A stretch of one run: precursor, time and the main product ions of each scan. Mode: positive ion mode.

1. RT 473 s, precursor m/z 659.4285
98.9720 / 37
98.9831 / 47
99.0611 / 36
117.0983 / 40
175.1261 / 53
186.1059 / 31
233.1784 / 30
278.1158 / 29
284.2580 / 37
345.1621 / 29
356.2672 / 30
387.2407 / 38
391.2106 / 29
402.2303 / 29
613.3617 / 32
656.4794 / 54
657.4587 / 276
659.4294 / 999

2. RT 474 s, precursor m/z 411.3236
98.9894 / 44
161.0930 / 59
161.1318 / 50
173.1359 / 44
177.1552 / 50
187.1115 / 47
189.1313 / 50
191.1101 / 140
197.1212 / 50
246.1512 / 49
267.1662 / 53
268.1832 / 46
285.1844 / 65
327.2096 / 62
341.2157 / 53
391.3257 / 49
395.3423 / 51
411.3281 / 999

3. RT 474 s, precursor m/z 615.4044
125.1380 / 22
163.0746 / 24
227.2009 / 25
236.1431 / 22
301.0919 / 27
311.2155 / 35
359.1689 / 27
379.2833 / 34
391.1165 / 28
401.2774 / 29
427.3521 / 34
595.4222 / 27
599.4448 / 27
612.3917 / 40
612.4550 / 27
613.3870 / 40
613.4236 / 103
615.4051 / 999

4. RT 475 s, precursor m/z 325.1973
100.9874 / 120
121.0941 / 154
123.1143 / 183
155.0787 / 157
227.2092 / 131
275.2917 / 88
306.2186 / 143
306.2440 / 111
307.2639 / 128
323.1858 / 68
325.1928 / 999

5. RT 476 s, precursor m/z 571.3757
117.0948 / 47
179.1448 / 34
211.0244 / 41
221.0879 / 43
228.1988 / 67
257.0247 / 239
311.2935 / 43
313.1026 / 36
369.1783 / 35
388.1574 / 34
447.2246 / 34
499.2853 / 109
528.3852 / 36
553.3752 / 40
569.3350 / 38
569.3920 / 156
569.5101 / 41
571.3760 / 999

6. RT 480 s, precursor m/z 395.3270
98.9868 / 164
125.1297 / 509
169.1016 / 183
185.1403 / 195
223.1566 / 145
224.1498 / 152
225.1664 / 164
229.1461 / 172
237.1646 / 197
238.1725 / 158
251.1708 / 212
269.1983 / 295
271.1927 / 152
293.2264 / 199
307.2386 / 266
376.3160 / 156
377.3110 / 214
395.3266 / 999

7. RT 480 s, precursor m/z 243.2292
117.0872 / 69
131.1065 / 79
135.1190 / 50
200.2016 / 63
243.2326 / 999

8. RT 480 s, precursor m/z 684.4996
169.1017 / 33
227.2196 / 34
248.0173 / 31
277.1898 / 31
341.1265 / 34
359.2432 / 32
367.1428 / 61
397.2683 / 36
401.2865 / 42
481.1777 / 32
527.1983 / 32
535.2599 / 35
624.3932 / 34
665.5331 / 39
681.4321 / 35
681.4725 / 88
682.4672 / 49
684.4983 / 999

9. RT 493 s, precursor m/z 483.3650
150.0638 / 87
198.1891 / 75
211.1165 / 99
225.1521 / 50
226.1029 / 58
229.1436 / 68
255.2255 / 98
313.1008 / 57
333.1736 / 77
347.1808 / 52
365.0441 / 94
379.2180 / 50
423.2615 / 110
424.2471 / 56
466.4596 / 72
467.3817 / 49
481.3566 / 77
483.3596 / 999

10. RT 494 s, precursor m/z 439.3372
91.0446 / 234
95.0533 / 234
98.9816 / 915
173.0940 / 208
198.1755 / 296
200.1580 / 177
229.1706 / 234
232.1896 / 279
239.1405 / 592
255.2319 / 177
261.1212 / 225
379.2852 / 742
380.2979 / 977
401.2589 / 331
401.2982 / 345
419.4057 / 283
437.3297 / 310
439.3394 / 999

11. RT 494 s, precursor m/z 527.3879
165.1287 / 54
187.1479 / 45
192.2349 / 45
203.1854 / 46
215.1286 / 39
223.1658 / 53
227.1247 / 87
228.1281 / 76
255.1360 / 47
283.2357 / 49
293.2147 / 43
371.3217 / 43
411.1138 / 57
415.1158 / 61
473.3591 / 43
509.3696 / 60
525.3784 / 39
527.3908 / 999

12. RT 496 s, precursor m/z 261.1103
138.1022 / 999
185.1045 / 760

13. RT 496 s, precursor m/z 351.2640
98.9850 / 999
125.0675 / 108
159.1204 / 90
167.1088 / 79
195.0598 / 143
198.1802 / 137
211.0951 / 122
233.0807 / 79
239.1269 / 49
240.1348 / 94
331.2890 / 73
333.2847 / 63
349.2256 / 210

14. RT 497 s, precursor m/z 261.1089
190.8496 / 999

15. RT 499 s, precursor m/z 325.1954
137.1211 / 707
160.0386 / 507
201.2250 / 999
209.1723 / 661
323.2800 / 184

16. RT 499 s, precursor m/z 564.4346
171.1385 / 773
172.1360 / 116
181.0995 / 46
182.9218 / 41
199.1687 / 46
227.1981 / 999
228.1895 / 145
228.2162 / 113
255.1422 / 43
295.2686 / 48
307.1659 / 41
521.4860 / 44
547.4023 / 62

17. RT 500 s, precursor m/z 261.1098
145.1153 / 49
261.1091 / 999

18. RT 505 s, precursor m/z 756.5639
117.0788 / 28
184.0732 / 41
233.1760 / 25
256.2365 / 26
284.2868 / 25
297.2448 / 23
311.2461 / 24
379.2995 / 31
528.3592 / 27
556.3719 / 28
579.4731 / 24
584.4214 / 28
651.4940 / 23
736.5133 / 23
736.5883 / 28
753.5221 / 50
754.4637 / 32
756.5542 / 999

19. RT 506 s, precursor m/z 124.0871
124.0540 / 203
124.0860 / 999
124.1182 / 199
124.3252 / 41

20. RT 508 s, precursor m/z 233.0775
233.0138 / 49
233.0430 / 518
233.0730 / 999

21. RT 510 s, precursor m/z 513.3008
101.0571 / 157
107.0882 / 159
167.1005 / 166
209.0870 / 196
227.1285 / 155
300.1011 / 146
323.1343 / 274
324.1301 / 192
391.1902 / 999
392.1229 / 185
392.1907 / 302
417.2108 / 143
443.2214 / 201
445.2098 / 157
445.2457 / 172
511.3134 / 194
511.3732 / 382
513.3029 / 302

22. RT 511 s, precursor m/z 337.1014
99.0788 / 63
173.0932 / 28
195.1041 / 23
198.1668 / 41
239.1839 / 38
317.2877 / 20
321.3038 / 41
322.1983 / 16
335.2288 / 38
337.0982 / 999

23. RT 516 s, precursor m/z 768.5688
171.1385 / 594
172.1413 / 70
199.1678 / 671
200.1682 / 53
227.1528 / 110
227.1973 / 679
228.2036 / 90
255.1908 / 113
255.2298 / 999
256.2336 / 240
257.2273 / 65
707.5214 / 142
708.5353 / 76
765.4854 / 70
765.5509 / 87
766.5230 / 46
766.5478 / 46
768.5797 / 459

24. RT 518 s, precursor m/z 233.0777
111.8940 / 43
214.1706 / 123
233.0754 / 999

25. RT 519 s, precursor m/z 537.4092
98.9865 / 35
125.0964 / 23
129.0812 / 31
209.1129 / 31
230.1809 / 34
255.1568 / 181
282.2445 / 20
282.2724 / 25
297.2272 / 18
335.2374 / 24
429.3212 / 24
500.3179 / 16
505.4803 / 20
526.9797 / 14
533.4830 / 16
534.3528 / 21
535.3757 / 75
537.4096 / 999

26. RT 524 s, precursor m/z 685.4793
99.0828 / 34
108.0542 / 21
115.0728 / 42
117.0892 / 75
157.1169 / 26
175.1145 / 31
175.1322 / 46
233.1457 / 38
233.1779 / 40
234.1761 / 19
262.1922 / 23
291.2102 / 28
457.2818 / 26
483.3524 / 21
682.5280 / 38
683.4685 / 33
683.4986 / 36
685.4836 / 999

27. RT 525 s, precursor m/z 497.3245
99.0835 / 670
147.1156 / 524
156.1410 / 731
163.1568 / 865
190.0943 / 500
190.1544 / 597
201.0962 / 621
202.0683 / 487
213.1528 / 926
215.1652 / 475
227.1957 / 853
255.1445 / 999
256.9554 / 475
257.1400 / 548
295.2224 / 646
298.2786 / 475
332.1121 / 841
396.3593 / 451

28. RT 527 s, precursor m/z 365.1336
169.1028 / 99
185.1292 / 74
267.2112 / 171
324.1320 / 131
365.1284 / 999

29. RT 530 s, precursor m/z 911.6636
171.1369 / 149
199.1669 / 89
227.1993 / 999
228.2031 / 154
255.2303 / 134
256.2349 / 43
283.2620 / 205
911.6664 / 53

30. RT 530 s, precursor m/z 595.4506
111.0785 / 61
115.0665 / 50
141.1314 / 38
145.1061 / 53
224.0664 / 41
226.0392 / 39
255.2402 / 50
256.1610 / 81
293.1758 / 43
296.9481 / 46
297.2159 / 37
299.0553 / 57
313.1914 / 120
439.3200 / 38
465.3572 / 38
593.3849 / 76
593.4305 / 88
595.4541 / 999

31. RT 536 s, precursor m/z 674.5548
116.1244 / 48
198.1812 / 131
226.1718 / 145
226.2138 / 999
227.1662 / 53
227.2114 / 90
228.1948 / 90
254.2448 / 808
255.2457 / 225
282.1797 / 57
283.2500 / 49
299.2558 / 56
464.3532 / 63
464.3891 / 47
492.3795 / 96
524.4715 / 47
672.4553 / 72
674.5516 / 774

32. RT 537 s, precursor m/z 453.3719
137.1318 / 280
158.1103 / 169
161.1247 / 169
189.1668 / 226
190.1631 / 240
201.1630 / 253
203.1617 / 172
203.1810 / 172
216.9056 / 182
232.1067 / 260
243.2106 / 182
263.2070 / 199
270.2282 / 230
285.1990 / 216
393.3420 / 270
394.3531 / 375
451.3715 / 246
453.3663 / 999

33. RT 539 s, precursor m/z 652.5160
265.2652 / 17
280.2560 / 19
283.2655 / 26
308.2553 / 93
309.2604 / 45
313.1996 / 30
328.2449 / 22
337.1039 / 143
338.1076 / 33
371.2320 / 79
402.2865 / 25
413.2960 / 19
413.3364 / 25
551.3674 / 21
635.3819 / 22
635.5212 / 22
636.4942 / 19
652.5073 / 999

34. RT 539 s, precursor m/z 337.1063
128.1158 / 31
137.0942 / 44
267.2105 / 27
289.1490 / 50
292.0711 / 19
321.3085 / 15
335.1782 / 37
337.1029 / 999

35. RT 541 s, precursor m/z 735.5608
171.1372 / 111
199.1667 / 91
227.1439 / 53
227.1981 / 999
228.2028 / 123
255.2313 / 67
283.2588 / 86

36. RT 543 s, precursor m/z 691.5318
171.1384 / 177
227.1572 / 86
227.1995 / 999
228.1962 / 112
255.2303 / 98
283.2606 / 199

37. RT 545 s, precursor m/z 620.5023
227.1996 / 999
228.2044 / 126
255.2272 / 78
620.5087 / 236

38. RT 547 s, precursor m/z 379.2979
98.9334 / 54
98.9833 / 999
116.9981 / 55
133.0934 / 50
143.0947 / 59
177.1260 / 75
184.1332 / 54
197.1301 / 59
201.1658 / 50
227.1735 / 75
239.1426 / 64
239.1711 / 50
240.1437 / 45
252.1820 / 74
257.1601 / 63
293.2372 / 45
377.3037 / 125
377.3249 / 236

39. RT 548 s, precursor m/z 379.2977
81.0640 / 50
98.9613 / 166
98.9838 / 999
107.0830 / 56
109.0948 / 69
116.9823 / 116
125.1366 / 51
172.1235 / 54
174.1356 / 62
183.1255 / 98
195.1302 / 72
239.0982 / 99
239.1270 / 94
239.1472 / 58
253.1741 / 64
254.2020 / 55
361.3646 / 62
377.3184 / 249

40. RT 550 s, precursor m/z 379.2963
98.9663 / 267
98.9843 / 999
105.0749 / 72
116.9917 / 106
122.1058 / 74
160.1232 / 96
183.1027 / 81
191.1914 / 97
198.1255 / 73
212.1550 / 92
227.2339 / 107
239.1424 / 131
251.1806 / 100
253.1921 / 164
257.0787 / 88
280.1735 / 79
319.2913 / 72
377.3127 / 150

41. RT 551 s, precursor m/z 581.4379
199.1137 / 56
204.1385 / 64
227.1881 / 58
255.2044 / 62
255.2326 / 126
259.1584 / 43
265.1411 / 65
283.1814 / 44
283.2620 / 50
285.2451 / 63
287.2372 / 62
309.1522 / 58
310.2974 / 49
400.3102 / 63
455.4388 / 61
578.5117 / 72
579.4518 / 70
581.4385 / 999

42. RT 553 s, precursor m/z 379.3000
98.9856 / 999
116.9960 / 156
123.1183 / 139
145.0962 / 127
159.1005 / 113
159.1272 / 188
161.1338 / 160
169.1127 / 110
169.9125 / 117
177.1097 / 115
177.1685 / 143
210.9607 / 113
239.1252 / 258
239.1458 / 240
251.1838 / 106
259.0986 / 131
359.1910 / 123
377.3195 / 334

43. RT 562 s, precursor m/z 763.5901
199.1654 / 85
227.1979 / 958
228.2016 / 132
255.2306 / 999
256.2328 / 181
283.2613 / 106

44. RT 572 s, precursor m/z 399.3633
88.1153 / 127
97.0657 / 999
98.0666 / 176
107.0848 / 182
109.0407 / 136
110.0694 / 188
138.0957 / 173
161.1194 / 164
177.1006 / 139
178.1282 / 136
191.1422 / 260
215.1745 / 133
217.1552 / 212
241.1811 / 215
329.2844 / 273
337.1122 / 139
369.2556 / 173
381.3609 / 306

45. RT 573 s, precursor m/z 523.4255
98.9838 / 999
139.1060 / 67
163.1355 / 73
211.1115 / 93
240.1398 / 61
256.0656 / 63
323.2319 / 381
349.2755 / 82
351.2704 / 236
463.3289 / 117
463.3835 / 916
464.3924 / 504
465.3993 / 108
466.3909 / 72
485.3723 / 361
506.4678 / 62
507.5069 / 71
521.3419 / 72

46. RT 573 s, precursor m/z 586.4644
98.9476 / 52
98.9863 / 351
116.9967 / 56
123.0907 / 60
124.0819 / 134
125.0748 / 64
211.1005 / 68
227.2031 / 264
254.2159 / 65
255.2313 / 426
323.2065 / 55
323.2311 / 77
351.2664 / 88
411.3590 / 94
463.2855 / 80
463.3153 / 82
463.3893 / 999
464.3958 / 216

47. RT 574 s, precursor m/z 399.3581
97.0690 / 63
98.0351 / 57
109.0646 / 116
130.0921 / 76
149.1237 / 41
161.1034 / 68
163.1465 / 42
173.1137 / 65
173.1355 / 135
175.1505 / 49
177.1282 / 56
187.1396 / 48
227.1735 / 64
243.2121 / 54
327.2776 / 40
337.1139 / 80
381.3607 / 48
399.3564 / 999

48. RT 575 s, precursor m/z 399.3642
97.0625 / 252
109.0594 / 91
109.1047 / 69
123.1172 / 106
135.1215 / 96
150.1229 / 69
157.1083 / 69
171.1141 / 65
184.0935 / 108
191.1429 / 80
191.1644 / 102
233.1919 / 62
273.1847 / 66
381.3060 / 105
381.3400 / 69
397.2638 / 90
397.3105 / 80
399.3658 / 999

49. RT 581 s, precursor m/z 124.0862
123.0612 / 61
123.0873 / 29
124.0592 / 139
124.0858 / 999
124.1639 / 27

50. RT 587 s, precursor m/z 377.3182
98.9723 / 123
98.9859 / 582
149.0569 / 158
177.1545 / 218
186.1041 / 155
194.1049 / 79
198.1446 / 164
199.1436 / 386
308.2563 / 209
375.0617 / 114
375.1767 / 168
377.3216 / 999

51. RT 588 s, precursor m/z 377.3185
98.9870 / 853
139.9871 / 426
152.0561 / 780
169.0936 / 231
173.0713 / 463
181.0973 / 438
183.1156 / 292
199.1577 / 804
211.1352 / 585
225.1623 / 609
238.1724 / 536
251.1898 / 853
252.1508 / 463
252.1895 / 512
253.0676 / 792
254.1957 / 999
283.2509 / 475
342.2162 / 585

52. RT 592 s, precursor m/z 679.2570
337.1014 / 492
338.1092 / 100
365.1351 / 999
366.1412 / 197

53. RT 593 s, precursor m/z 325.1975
90.9784 / 68
243.1300 / 81
257.1122 / 55
277.2897 / 87
305.1919 / 100
307.0603 / 63
309.2013 / 107
323.1700 / 163
325.1974 / 999

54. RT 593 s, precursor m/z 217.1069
216.1292 / 79
216.9010 / 175
217.0654 / 165
217.1057 / 999
217.1378 / 120

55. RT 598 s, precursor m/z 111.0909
83.9351 / 165
86.9371 / 305
88.0057 / 474
92.9025 / 275
96.0128 / 245
97.0150 / 290
97.9568 / 260
98.9602 / 374
99.0137 / 999
99.9473 / 245
100.0086 / 359
101.9485 / 410
103.0459 / 220
109.0180 / 844
111.0903 / 704

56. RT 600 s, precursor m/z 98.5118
87.0057 / 999
90.9504 / 140
92.9446 / 181

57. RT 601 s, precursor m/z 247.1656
105.0673 / 72
124.0413 / 80
124.0850 / 999
125.0834 / 60
129.9624 / 41
165.1084 / 53
180.8707 / 70
206.1174 / 82
206.1363 / 73
215.0183 / 126
218.0498 / 57
224.9277 / 57
226.8468 / 54
226.8955 / 89
238.9139 / 98
240.9124 / 44
244.8925 / 42

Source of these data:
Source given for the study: environmental samples
MS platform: maXis
Setting: temperate forest facility
Method: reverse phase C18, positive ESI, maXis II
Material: soil swab near human cadaver
Treatment: cadaver decomposition
Title: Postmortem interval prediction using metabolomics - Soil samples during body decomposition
